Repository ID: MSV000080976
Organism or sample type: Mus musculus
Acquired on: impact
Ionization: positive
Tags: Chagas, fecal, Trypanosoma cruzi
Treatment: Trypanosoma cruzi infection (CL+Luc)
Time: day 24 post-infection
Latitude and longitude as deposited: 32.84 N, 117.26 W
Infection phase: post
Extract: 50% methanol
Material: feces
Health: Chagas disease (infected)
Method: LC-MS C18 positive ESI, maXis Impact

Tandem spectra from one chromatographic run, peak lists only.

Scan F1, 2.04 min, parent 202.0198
big peaks (> 50 %): 146.0646 144.0847 143.0775 118.0699
mid-size peaks (10–50 %): 188.0757 176.9848 142.0697 132.0853 130.0702 115.0598

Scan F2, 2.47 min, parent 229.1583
big peaks (> 50 %): 116.0762 86.1025
mid-size peaks (10–50 %): 110.0754 70.0717
small peaks (≤ 10 %): 200.9487 130.0898 117.0788 87.1009 84.0853 69.0758

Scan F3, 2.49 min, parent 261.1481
big peaks (> 50 %): 86.1025 84.0498
mid-size peaks (10–50 %): 234.9525 198.1165 142.0559 136.0798 132.1073 130.0549 120.0837 84.0857

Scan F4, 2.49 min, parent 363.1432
big peaks (> 50 %): 304.0956
mid-size peaks (10–50 %): 305.0969 278.1152 260.1044
small peaks (≤ 10 %): 261.1085 232.1122 176.0745 150.0595 110.0764 86.0411

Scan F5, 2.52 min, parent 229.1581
big peaks (> 50 %): 116.0752 86.1023
mid-size peaks (10–50 %): 70.0717
small peaks (≤ 10 %): 130.0693 117.0793 110.0750 87.1040 84.0862 69.0763

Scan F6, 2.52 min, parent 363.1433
big peaks (> 50 %): 304.0954
mid-size peaks (10–50 %): 305.1000 278.1160 260.1067 86.0404
small peaks (≤ 10 %): 261.1109 232.1141 176.0749 147.1174 84.0871

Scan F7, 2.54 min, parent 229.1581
big peaks (> 50 %): 116.0756 86.1020
mid-size peaks (10–50 %): 70.0717
small peaks (≤ 10 %): 117.0777 110.0756 87.1052 84.0862 72.0872 69.0760

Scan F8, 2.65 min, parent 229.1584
big peaks (> 50 %): 116.0758 86.1022
mid-size peaks (10–50 %): 72.0874 70.0717
small peaks (≤ 10 %): 117.0793 84.0867

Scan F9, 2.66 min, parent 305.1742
big peaks (> 50 %): 264.2105 137.1121
mid-size peaks (10–50 %): 266.1888 262.1951 221.1687 146.0846 143.0749 125.0652 100.0809 85.0345

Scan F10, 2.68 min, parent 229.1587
big peaks (> 50 %): 116.0757
mid-size peaks (10–50 %): 86.1021 72.0872 70.0715
small peaks (≤ 10 %): 123.0480 117.0794

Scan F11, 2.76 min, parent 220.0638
big peaks (> 50 %): 161.0510 145.0891 133.0566
mid-size peaks (10–50 %): 178.0530 160.0442 135.0362 120.0852 105.0618 104.0560 103.0597

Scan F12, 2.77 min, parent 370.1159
big peaks (> 50 %): 162.0589
mid-size peaks (10–50 %): 190.0539 163.0621
small peaks (≤ 10 %): 209.1421 208.0635 204.0670 136.0791 110.0759 86.1026 84.0870

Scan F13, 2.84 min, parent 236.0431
big peaks (> 50 %): 162.0590
mid-size peaks (10–50 %): 220.0312 210.0477 178.0534 161.0522 144.0495 134.0650 133.0578
small peaks (≤ 10 %): 163.0617 116.0551

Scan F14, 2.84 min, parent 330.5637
big peaks (> 50 %): 162.0593
mid-size peaks (10–50 %): 282.0319 264.0213 256.0523 238.0420
small peaks (≤ 10 %): 246.0109 220.0318 210.0479 202.0210 163.0628

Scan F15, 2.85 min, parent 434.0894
big peaks (> 50 %): 230.0459 162.0595
mid-size peaks (10–50 %): 282.0315 264.0211 208.0643
small peaks (≤ 10 %): 300.0418 246.0107 231.0489 190.0538 163.0627

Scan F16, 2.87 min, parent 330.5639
big peaks (> 50 %): 162.0596
mid-size peaks (10–50 %): 282.0316 264.0214 256.0522 238.0426
small peaks (≤ 10 %): 246.0111 220.0317 210.0475 202.0218 163.0624

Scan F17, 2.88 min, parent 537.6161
big peaks (> 50 %): 453.0628 162.0593
mid-size peaks (10–50 %): 471.0732 454.0667 282.0310 264.0210 208.0641 190.0542
small peaks (≤ 10 %): 246.0119 163.0621

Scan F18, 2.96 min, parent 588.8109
big peaks (> 50 %): 229.1219 201.1271
mid-size peaks (10–50 %): 310.1783 248.1599 230.1218 213.1275 202.1291 183.1172 162.0601 72.0870

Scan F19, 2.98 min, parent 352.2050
big peaks (> 50 %): 201.1272 129.1060 86.1020
mid-size peaks (10–50 %): 261.1589 215.1434 187.1494 156.1059 141.1072 136.0806 130.0913

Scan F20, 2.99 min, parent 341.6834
big peaks (> 50 %): 162.0597 110.0757
mid-size peaks (10–50 %): 324.1351 306.1206 178.0536 156.0794 136.0799 116.0752 86.1018 84.0857

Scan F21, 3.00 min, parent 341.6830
big peaks (> 50 %): 178.0536 162.0592 110.0764
mid-size peaks (10–50 %): 324.1399 252.1152 136.0809 120.0860 86.1019
small peaks (≤ 10 %): 200.1408 147.1194

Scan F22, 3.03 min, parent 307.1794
big peaks (> 50 %): 112.0918 70.0722
mid-size peaks (10–50 %): 307.1797 175.1261 170.1006 137.0641 128.0757 120.0871 110.0759 86.1027

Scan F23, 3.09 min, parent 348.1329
big peaks (> 50 %): 348.1344 330.1234 187.1118
mid-size peaks (10–50 %): 244.1086 142.0925 132.0483 110.0749 107.0535 86.1021 84.0868

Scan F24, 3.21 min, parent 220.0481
big peaks (> 50 %): 146.0640 128.0542
mid-size peaks (10–50 %): 202.0206 184.0124 162.0596 160.0795 145.0572 132.0500 117.0648 107.0533

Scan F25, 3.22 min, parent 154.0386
big peaks (> 50 %): 129.0604 128.0542
mid-size peaks (10–50 %): 146.0633 132.0490 130.0701 105.0489
small peaks (≤ 10 %): 144.0513 117.0619 104.0519 102.0495

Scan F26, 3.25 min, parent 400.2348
big peaks (> 50 %): 215.1432 129.1065
mid-size peaks (10–50 %): 266.0383 240.1366 201.1279 187.1110 146.0649 86.1025 84.0867 72.0865

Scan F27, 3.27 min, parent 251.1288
big peaks (> 50 %): 226.0989 225.0942 155.1225 107.0546
mid-size peaks (10–50 %): 238.0419 220.0331 202.0223 156.1259 112.1164 84.0861

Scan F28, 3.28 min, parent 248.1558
big peaks (> 50 %): 225.0946 155.1224
mid-size peaks (10–50 %): 226.0977 210.0711 131.0538 120.0615 113.0759 112.1172 107.0543 84.0868

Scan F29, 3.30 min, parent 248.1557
big peaks (> 50 %): 225.0947 155.1225
mid-size peaks (10–50 %): 226.0982 210.0711 131.0541 113.0761 112.1171 107.0543 84.0868
small peaks (≤ 10 %): 120.0614

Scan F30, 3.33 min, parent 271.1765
big peaks (> 50 %): 155.1227 150.0724 107.0542
mid-size peaks (10–50 %): 206.1228 191.0740 165.0959 163.0797 135.0488 112.1170 84.0873

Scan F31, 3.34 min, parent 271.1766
big peaks (> 50 %): 107.0543
mid-size peaks (10–50 %): 191.0750 165.0956 163.0799 155.1223 150.0717 135.0485 121.0699 112.1172 84.0867

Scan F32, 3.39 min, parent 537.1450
big peaks (> 50 %): 241.0420 223.0315
mid-size peaks (10–50 %): 389.0933 371.0830 259.0523 205.0207
small peaks (≤ 10 %): 372.0854 242.0449 224.0342 191.0743

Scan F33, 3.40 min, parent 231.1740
big peaks (> 50 %): 72.0868
mid-size peaks (10–50 %): 205.1009 121.0691 86.1021
small peaks (≤ 10 %): 223.0279 202.0289 157.1040 146.0624 132.1066 73.0894

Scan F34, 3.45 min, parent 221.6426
big peaks (> 50 %): 162.0596 107.0542
mid-size peaks (10–50 %): 206.1218 144.0491
small peaks (≤ 10 %): 163.0621 148.0447 134.0650 121.0692 116.0541 108.0572

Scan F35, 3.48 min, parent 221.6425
big peaks (> 50 %): 162.0594 107.0542
mid-size peaks (10–50 %): 206.1208 163.0629 144.0491 134.0652
small peaks (≤ 10 %): 148.0433 116.0545 108.0575 92.0557

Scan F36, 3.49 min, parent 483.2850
big peaks (> 50 %): 481.2626 187.1484
mid-size peaks (10–50 %): 296.1257 215.1408 213.0905 185.0963 169.1372 136.0799 86.1023 70.0722

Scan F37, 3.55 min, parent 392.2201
big peaks (> 50 %): 319.1756
mid-size peaks (10–50 %): 320.1789 235.1265 199.1478 171.1533 120.0856 98.1019 86.1019 84.0865
small peaks (≤ 10 %): 155.1224

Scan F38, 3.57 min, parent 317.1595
big peaks (> 50 %): 317.1593 245.1391
mid-size peaks (10–50 %): 287.0479 159.0966 130.0713 120.0858 86.1015
small peaks (≤ 10 %): 270.0327 269.0376 130.0917

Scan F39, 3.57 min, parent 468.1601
big peaks (> 50 %): 468.1591
mid-size peaks (10–50 %): 236.1317 206.1218
small peaks (≤ 10 %): 455.2563 324.2302 306.2205 294.2197 277.1945 235.1473 137.0651

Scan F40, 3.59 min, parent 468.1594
big peaks (> 50 %): 468.1595 206.1215
mid-size peaks (10–50 %): 455.2559 250.1472 236.1316 137.0642
small peaks (≤ 10 %): 324.2306 307.2051 177.0591 107.0541

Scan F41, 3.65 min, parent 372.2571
big peaks (> 50 %): 147.1166 130.0914 86.1027
mid-size peaks (10–50 %): 272.1630 260.1998 254.1518 185.1693 129.1071 120.0848 72.0876

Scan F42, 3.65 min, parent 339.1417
big peaks (> 50 %): 254.1151 245.1084 120.0865
mid-size peaks (10–50 %): 329.0835 244.0998 228.1049 208.0524 190.0427 172.0323 116.0753

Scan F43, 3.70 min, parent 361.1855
big peaks (> 50 %): 361.1859 289.1654
mid-size peaks (10–50 %): 290.1682
small peaks (≤ 10 %): 303.1844 231.1213 137.0647 136.0786 120.0861 110.0759 86.1024

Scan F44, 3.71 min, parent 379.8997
big peaks (> 50 %): 120.0854 86.1018
mid-size peaks (10–50 %): 221.1345 187.1489 185.1697 176.1109 166.0896 110.0755 72.0877
small peaks (≤ 10 %): 175.1229

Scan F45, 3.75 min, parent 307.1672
big peaks (> 50 %): 164.0749 138.0956 136.0805
mid-size peaks (10–50 %): 166.0905 152.0747 126.0961 124.0805
small peaks (≤ 10 %): 182.0844 139.0976 120.0857

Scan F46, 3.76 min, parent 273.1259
big peaks (> 50 %): 162.0593
mid-size peaks (10–50 %): 273.1241 163.0647 84.0868
small peaks (≤ 10 %): 234.9606 144.0503 134.0639 110.0725 107.0541 93.0742

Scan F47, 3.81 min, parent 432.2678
big peaks (> 50 %): 273.1261
mid-size peaks (10–50 %): 279.1008 274.1286 255.1153 187.1123 159.0966 147.1174 136.0806 86.1031
small peaks (≤ 10 %): 260.1976

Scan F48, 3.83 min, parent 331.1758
big peaks (> 50 %): 331.1757 259.1548
mid-size peaks (10–50 %): 260.1574
small peaks (≤ 10 %): 287.2032 280.0523 269.1927 261.1607 137.0652 120.0832

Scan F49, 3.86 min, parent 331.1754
big peaks (> 50 %): 331.1754 259.1551
mid-size peaks (10–50 %): 260.1596
small peaks (≤ 10 %): 287.2019 273.1742 269.1931 251.1840 241.1989 147.1220 145.1075

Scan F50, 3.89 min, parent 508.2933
big peaks (> 50 %): 357.2277 143.0862 120.0855 115.0924
mid-size peaks (10–50 %): 376.1444 273.1698 260.0605 238.0807 215.1288 86.1020

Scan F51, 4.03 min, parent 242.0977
big peaks (> 50 %): 137.0644
mid-size peaks (10–50 %): 229.0881 215.0259 197.0160 179.0053 160.9955 122.0411
small peaks (≤ 10 %): 211.0797 138.0678 94.0479

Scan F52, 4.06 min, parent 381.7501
big peaks (> 50 %): 183.1527 120.0858
mid-size peaks (10–50 %): 199.1843 187.1481 176.1100 175.1234 156.1426 147.0478 86.1013
small peaks (≤ 10 %): 288.2034

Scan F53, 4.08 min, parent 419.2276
big peaks (> 50 %): 419.2274 347.2069
mid-size peaks (10–50 %): 348.2104
small peaks (≤ 10 %): 349.2137 208.0789 181.0540 180.1067 167.0752 159.0953 149.0641

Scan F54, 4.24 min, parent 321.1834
big peaks (> 50 %): 168.1058 150.0956 136.0805 108.0861
mid-size peaks (10–50 %): 196.1008 194.0840 178.0910 166.0917 148.0804 126.0960

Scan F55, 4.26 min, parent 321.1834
big peaks (> 50 %): 168.1061 150.0962 136.0802 108.0860
mid-size peaks (10–50 %): 196.1002 194.0858 178.0905 166.0900 148.0799 126.0958

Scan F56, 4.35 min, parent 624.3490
big peaks (> 50 %): 467.2411 466.2354
mid-size peaks (10–50 %): 622.0296 592.3222 591.3194 468.2484 343.1677
small peaks (≤ 10 %): 469.2533 394.2143 344.1753

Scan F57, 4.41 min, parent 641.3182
big peaks (> 50 %): 472.2452 346.1539 345.1474
mid-size peaks (10–50 %): 641.3185 542.2526 473.2487 471.2384 347.1605
small peaks (≤ 10 %): 412.2255 348.1659

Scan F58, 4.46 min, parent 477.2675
big peaks (> 50 %): 477.2707 405.2466
mid-size peaks (10–50 %): 406.2490 369.1990 351.1872
small peaks (≤ 10 %): 475.2642 159.1221 145.1077 121.1047 120.0866

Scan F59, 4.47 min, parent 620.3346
big peaks (> 50 %): 472.2842 466.2357 454.2712 277.1945 206.1216
mid-size peaks (10–50 %): 620.3356 591.3190 473.2850 467.2425 455.2701

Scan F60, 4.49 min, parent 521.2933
big peaks (> 50 %): 521.2952
mid-size peaks (10–50 %): 449.2741 396.2793
small peaks (≤ 10 %): 519.2949 450.2782 378.1568 235.1717 126.0282 120.0867 110.0737
